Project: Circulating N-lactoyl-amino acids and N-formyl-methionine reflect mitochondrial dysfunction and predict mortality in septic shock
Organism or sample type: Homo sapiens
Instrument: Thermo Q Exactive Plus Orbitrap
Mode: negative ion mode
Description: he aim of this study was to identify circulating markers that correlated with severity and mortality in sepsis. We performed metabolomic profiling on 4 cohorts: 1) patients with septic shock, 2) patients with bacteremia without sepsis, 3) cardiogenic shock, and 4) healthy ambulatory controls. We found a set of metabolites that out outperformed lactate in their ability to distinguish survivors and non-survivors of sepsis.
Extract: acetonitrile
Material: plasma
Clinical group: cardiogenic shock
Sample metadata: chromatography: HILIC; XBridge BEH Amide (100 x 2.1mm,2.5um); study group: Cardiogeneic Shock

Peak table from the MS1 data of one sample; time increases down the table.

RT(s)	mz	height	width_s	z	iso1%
97	411.203	1.2e5	4	-	-
97	219.078	1.1e5	5	-	-
97	787.598	1.1e5	7	-	-
97	229.181	9.9e4	11	-	-
97	425.201	9.5e4	5	-	-
97	744.566	9.4e4	7	-	-
97	445.296	8.6e4	6	-	-
97	201.113	7.5e4	14	-	-
97	265.075	7.5e4	104	-	-
97	233.057	6.7e4	6	-	-
97	215.015	4.6e4	9	-	-
98	389.270	3.2e5	6	1	20
98	85.030	2.9e5	15	-	-
98	263.129	2.9e5	6	-	-
98	538.352	2.7e5	6	-	-
98	136.891	2.5e5	5	-	-
98	138.056	2.5e5	8	-	-
98	439.374	2.2e5	3	-	-
98	329.234	1.0e5	9	-	-
98	423.239	9.8e4	9	-	-
98	135.895	9.6e4	8	-	-
98	189.056	9.0e4	6	-	-
98	160.868	8.6e4	5	-	-
98	217.108	6.3e4	5	-	-
98	111.009	4.0e4	27	-	-
99	177.040	4.7e5	11	-	-
99	626.346	4.2e5	6	1	37
99	211.059	3.6e5	15	-	-
99	652.420	1.8e5	3	-	-
99	628.362	1.7e5	6	-	-
99	584.358	1.5e5	5	-	-
99	217.988	9.9e4	9	-	-
99	178.051	9.8e4	11	-	-
99	200.093	8.2e4	5	-	-
99	129.859	6.4e4	6	-	-
99	134.061	5.0e4	8	-	-
100	565.363	8.4e5	5	1	28
100	604.362	6.5e5	5	1	30
100	568.362	5.0e5	6	1	30
100	585.331	4.9e5	5	1	32
100	648.389	2.1e5	3	-	-
100	197.082	2.0e5	11	-	-
100	600.331	1.5e5	3	-	-
100	508.340	1.2e5	7	-	-
100	585.354	9.2e4	14	1	45
100	211.098	8.0e4	7	-	-
100	869.675	7.0e4	15	-	-
100	110.976	6.9e4	11	-	-
100	424.198	5.9e4	7	-	-
100	297.125	5.9e4	7	-	-
100	605.322	5.6e4	11	-	-
101	556.328	7.2e5	7	-	-
101	540.331	6.9e5	5	1	31
101	624.388	6.9e5	5	1	27
101	526.294	3.8e5	5	1	27
101	535.315	3.1e5	4	-	-
101	451.307	3.0e5	6	1	27
101	130.066	2.8e5	6	-	-
101	287.612	2.4e5	5	2	27
101	540.366	1.9e5	5	-	-
101	171.103	1.8e5	45	-	-
101	506.325	1.7e5	5	-	-
101	504.309	1.7e5	5	-	-
101	566.347	1.6e5	5	-	-
101	581.321	1.6e5	12	-	-
101	502.296	1.6e5	5	-	-
101	129.106	1.6e5	12	-	-
101	576.331	1.5e5	4	-	-
101	583.338	1.4e5	12	-	-
101	328.162	1.4e5	4	-	-
101	436.284	1.3e5	5	-	-
101	512.269	1.2e5	5	-	-
101	555.306	1.0e5	6	-	-
101	566.385	1.0e5	4	-	-
101	174.056	9.7e4	18	-	-
101	328.664	9.5e4	4	-	-
101	128.072	7.6e4	15	-	-
101	256.628	7.0e4	5	-	-
102	557.321	7.2e5	11	1	27
102	146.966	6.7e5	4	-	-
102	526.315	5.1e5	5	1	23
102	450.263	1.5e5	7	-	-
102	350.151	3.7e4	38	-	-
104	223.798	7.8e4	10	-	-
104	225.796	4.6e4	11	-	-
104	212.835	4.3e4	7	-	-
105	221.800	5.5e4	12	-	-
105	105.955	3.3e4	8	-	-
106	416.157	2.8e5	10	1	22
106	289.121	1.8e5	7	-	-
106	191.056	8.5e4	11	-	-
106	214.033	7.7e4	12	-	-
106	289.617	5.2e4	7	-	-
106	578.246	4.8e4	10	-	-
106	819.551	4.5e4	7	-	-
106	223.065	4.5e4	10	-	-
106	84.029	4.2e4	6	-	-
106	212.909	3.7e4	5	-	-
106	559.328	3.4e4	8	-	-
106	127.051	2.8e4	10	-	-
